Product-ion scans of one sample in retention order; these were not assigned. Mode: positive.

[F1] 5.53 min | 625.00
mz,intensity
112.113,26
133.087,17
149.024,14
207.067,15
265.108,16
279.095,14
291.205,30
303.169,56
305.184,32
356.259,17
363.142,32
375.236,40
389.215,27
431.225,14
479.153,27
493.298,16
516.283,100
516.784,46
517.287,15
523.273,24
531.388,25
537.325,20

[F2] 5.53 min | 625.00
mz,intensity
112.112,51
133.087,34
149.024,31
207.067,35
265.107,32
291.205,62
303.169,67
305.183,32
356.259,37
363.142,68
375.236,74
389.215,50
431.225,34
479.153,57
493.299,29
516.282,100
516.784,43
523.273,43
531.388,52
537.324,44
564.362,33
577.394,32

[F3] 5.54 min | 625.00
mz,intensity
109.040,79
112.112,83
114.092,46
149.024,50
207.066,50
265.107,50
291.205,83
303.169,50
356.258,74
363.143,94
375.235,100
389.215,73
419.261,53
431.226,62
464.309,43
479.154,82
493.298,43
516.282,65
531.388,60
537.324,78
564.362,92
577.394,55

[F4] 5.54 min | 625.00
mz,intensity
107.050,31
109.040,70
112.112,66
114.092,35
149.024,39
207.066,37
208.144,35
265.107,35
279.094,34
291.205,32
356.259,61
363.142,56
375.235,67
389.214,52
419.262,53
431.225,42
464.309,44
479.153,51
493.297,35
537.324,57
564.362,100
577.393,47

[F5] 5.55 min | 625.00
mz,intensity
84.960,27
107.050,26
109.040,52
112.112,62
114.092,28
149.024,31
207.066,34
265.108,34
279.093,28
356.258,37
363.142,43
375.236,60
389.214,38
419.262,65
431.226,31
464.309,50
479.153,40
493.298,28
537.325,60
564.362,100
565.365,29
577.393,41

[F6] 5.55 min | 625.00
mz,intensity
84.960,30
109.040,31
112.112,61
114.092,34
149.024,37
207.066,38
265.109,38
288.145,28
356.258,30
363.142,36
375.235,58
389.214,45
419.262,87
431.226,32
464.309,55
479.153,46
493.297,29
537.324,69
564.362,100
565.365,28
577.393,42
589.318,32

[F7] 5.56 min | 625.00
mz,intensity
84.960,29
112.113,61
114.091,34
149.024,35
207.067,41
265.107,36
279.094,28
285.077,50
333.254,34
363.142,28
375.235,50
389.215,46
419.262,100
431.225,34
434.326,33
464.309,36
479.153,55
531.389,30
537.324,64
564.362,81
577.394,29
589.320,46

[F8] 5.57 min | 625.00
mz,intensity
84.960,23
112.113,49
114.092,29
149.024,34
207.066,31
265.107,32
279.094,27
285.077,60
288.145,24
333.253,34
375.235,28
389.215,31
398.221,27
419.262,100
420.265,22
431.226,39
434.323,27
479.153,49
531.388,50
537.324,55
564.363,50
589.319,47

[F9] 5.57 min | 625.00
mz,intensity
84.960,23
112.112,39
114.092,25
149.024,29
201.047,21
207.066,32
265.107,29
279.093,22
285.076,58
333.254,37
375.234,20
389.214,25
398.221,34
419.262,100
431.225,42
479.153,41
531.388,79
532.391,20
537.324,45
538.298,52
564.362,26
589.320,41

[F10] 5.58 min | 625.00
mz,intensity
84.960,20
112.113,37
114.091,21
133.088,21
149.024,24
207.066,28
265.108,25
279.094,20
285.076,51
333.254,47
389.214,20
398.220,39
419.262,100
420.264,20
431.225,38
479.152,34
531.388,90
532.391,25
537.324,42
538.297,97
538.797,40
589.319,29

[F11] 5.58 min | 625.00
mz,intensity
112.112,24
114.092,15
133.087,15
149.024,17
151.086,14
207.066,17
265.107,15
285.076,21
288.145,13
333.254,42
398.220,26
419.262,69
420.265,15
431.225,20
479.153,22
531.388,55
532.392,15
537.324,26
538.297,100
538.797,46
539.300,17
589.319,13

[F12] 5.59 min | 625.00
mz,intensity
112.112,15
133.087,12
149.024,12
207.065,13
265.107,10
288.144,9
333.254,29
398.220,12
419.262,43
420.264,9
431.227,10
479.154,15
505.372,12
531.388,26
535.289,10
537.324,17
538.296,100
538.798,48
539.299,16
545.285,9
546.284,9
563.180,12

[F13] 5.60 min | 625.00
mz,intensity
112.113,16
114.092,7
133.087,11
135.081,8
149.024,12
207.066,13
240.175,7
265.107,11
288.145,7
333.254,20
419.262,39
479.153,15
505.372,19
531.388,13
535.289,9
537.324,13
538.296,100
538.797,48
539.299,16
545.286,9
546.282,10
563.180,17

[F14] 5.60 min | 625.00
mz,intensity
107.050,12
112.112,24
133.087,11
135.081,13
149.024,20
207.066,20
240.176,12
265.108,18
333.255,15
373.186,11
419.262,52
477.263,11
479.152,24
505.373,43
506.375,12
535.289,11
537.324,17
538.296,100
538.797,48
539.299,16
545.284,14
563.180,29

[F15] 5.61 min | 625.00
mz,intensity
107.049,27
112.112,45
135.081,25
149.024,47
207.066,48
229.048,23
238.159,18
240.174,20
265.108,42
419.261,94
420.265,18
477.263,22
479.153,57
505.372,100
506.374,27
537.323,31
538.297,100
538.798,48
539.298,18
545.284,27
563.180,56
564.362,18

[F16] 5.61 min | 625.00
mz,intensity
107.050,29
112.113,47
135.081,24
149.024,56
207.066,57
229.048,29
240.175,19
265.108,52
288.146,19
403.101,20
419.262,96
420.264,19
477.262,20
479.153,75
505.372,100
506.376,26
537.324,28
538.298,49
538.798,21
545.284,22
563.180,45
612.302,18

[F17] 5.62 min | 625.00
mz,intensity
107.050,19
112.112,45
135.081,20
149.024,60
207.066,64
229.048,31
265.108,63
288.145,17
400.248,37
403.100,18
419.261,100
420.265,21
433.240,18
477.262,17
479.152,88
480.156,18
505.371,71
506.375,17
537.322,28
538.304,26
563.181,24
612.301,24

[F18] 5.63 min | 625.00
mz,intensity
84.960,17
107.050,17
112.112,41
114.092,16
149.024,58
207.066,61
229.048,27
265.107,64
279.094,17
288.146,18
398.219,22
400.249,50
403.101,16
419.261,100
420.264,21
433.241,24
435.237,20
479.153,99
480.156,18
505.372,37
537.324,29
612.303,22

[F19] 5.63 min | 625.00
mz,intensity
84.960,17
112.112,34
114.092,16
149.023,47
201.047,15
207.066,53
229.048,20
265.108,58
276.102,18
279.093,15
288.146,16
305.183,16
398.219,26
400.248,41
419.262,100
420.264,18
433.242,26
435.237,23
479.153,79
480.157,17
505.373,16
537.324,25

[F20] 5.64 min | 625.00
mz,intensity
84.960,17
112.112,33
114.092,15
149.024,42
153.047,24
201.046,15
207.066,45
231.094,34
265.108,51
276.102,21
279.094,18
305.183,29
398.220,23
400.248,23
419.262,100
420.265,19
433.241,26
435.239,24
479.153,71
480.156,14
537.325,24
564.363,23

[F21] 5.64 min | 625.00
mz,intensity
84.960,18
112.112,34
125.015,24
149.024,34
153.048,49
201.048,18
207.066,40
231.094,69
265.108,50
276.104,21
279.094,19
305.184,37
315.087,18
398.220,18
419.262,100
420.265,19
433.241,26
435.237,18
479.153,66
537.324,25
564.362,35
581.350,17

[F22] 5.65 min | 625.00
mz,intensity
84.960,17
112.113,28
125.015,35
149.024,33
153.047,68
207.066,38
208.113,23
231.094,100
253.076,18
265.107,50
279.093,16
305.184,35
315.088,28
419.262,83
420.265,17
433.241,21
479.153,66
537.324,19
560.308,21
564.362,35
581.348,18
603.149,28

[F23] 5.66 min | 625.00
mz,intensity
84.960,14
112.112,23
125.015,36
149.024,32
153.047,72
207.066,35
208.112,35
231.094,100
232.097,15
253.077,18
265.107,51
305.183,23
315.087,32
419.262,63
420.260,16
433.241,17
479.153,64
560.308,36
560.809,16
564.362,32
581.349,15
603.147,33

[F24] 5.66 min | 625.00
mz,intensity
112.113,24
125.015,35
149.024,38
153.047,69
207.066,43
208.112,54
222.129,19
231.094,100
232.097,15
253.075,18
265.107,57
315.087,33
419.261,67
433.240,15
479.152,78
480.156,16
560.308,70
560.811,34
564.361,32
581.348,18
603.147,33
612.301,18

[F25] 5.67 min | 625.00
mz,intensity
112.113,20
125.015,22
149.024,38
153.047,43
207.066,40
208.112,53
222.128,21
231.094,61
265.108,54
315.087,20
419.262,51
433.240,14
469.111,17
479.153,76
480.156,16
560.309,100
560.810,50
561.311,18
564.363,19
581.348,15
603.148,19
612.302,17

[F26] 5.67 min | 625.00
mz,intensity
112.112,17
149.023,34
153.047,18
207.066,36
208.113,43
222.129,16
231.094,29
237.076,12
265.108,45
419.262,40
420.238,22
433.241,12
463.287,16
469.111,24
475.251,15
479.153,69
480.156,13
560.309,100
560.811,54
561.312,18
581.350,14
612.302,11

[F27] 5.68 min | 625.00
mz,intensity
112.113,20
149.024,45
207.066,46
208.113,37
222.129,14
231.094,15
237.077,20
265.108,55
419.262,45
420.240,34
433.240,16
463.289,26
469.111,39
475.251,23
479.153,83
480.156,17
531.388,20
560.309,100
560.811,52
561.312,19
567.297,16
581.350,17

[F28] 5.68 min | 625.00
mz,intensity
112.112,27
149.024,60
193.050,18
207.066,52
208.113,32
237.077,33
265.108,66
419.262,53
420.238,34
427.199,18
433.241,20
463.288,42
469.111,68
475.252,26
479.153,100
480.158,20
531.388,39
560.309,81
560.812,40
567.298,25
581.350,22
618.455,25

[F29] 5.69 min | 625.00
mz,intensity
112.112,25
149.024,60
193.050,26
207.066,50
237.076,51
265.108,69
419.261,54
420.235,25
427.199,21
433.241,19
463.288,54
469.111,100
470.114,21
475.251,27
479.153,97
480.156,19
531.388,47
560.309,43
560.811,23
567.296,22
581.350,24
618.456,37

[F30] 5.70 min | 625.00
mz,intensity
84.960,11
112.113,19
114.092,11
149.024,38
193.050,25
207.066,30
237.076,51
265.108,43
362.187,13
419.261,32
427.197,11
463.288,39
469.111,100
470.115,24
475.251,15
479.153,65
480.157,13
529.169,12
531.387,24
560.308,13
581.349,16
618.456,23

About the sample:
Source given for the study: cover crops
Sample: method: UPLC T3 column, positive mode, Q-TOF DIA; material: root exudate; setting: hydroponic
Dataset: CoverCrop RootExudates LCMS/MS DIA
Keywords: cover crops, root exudates
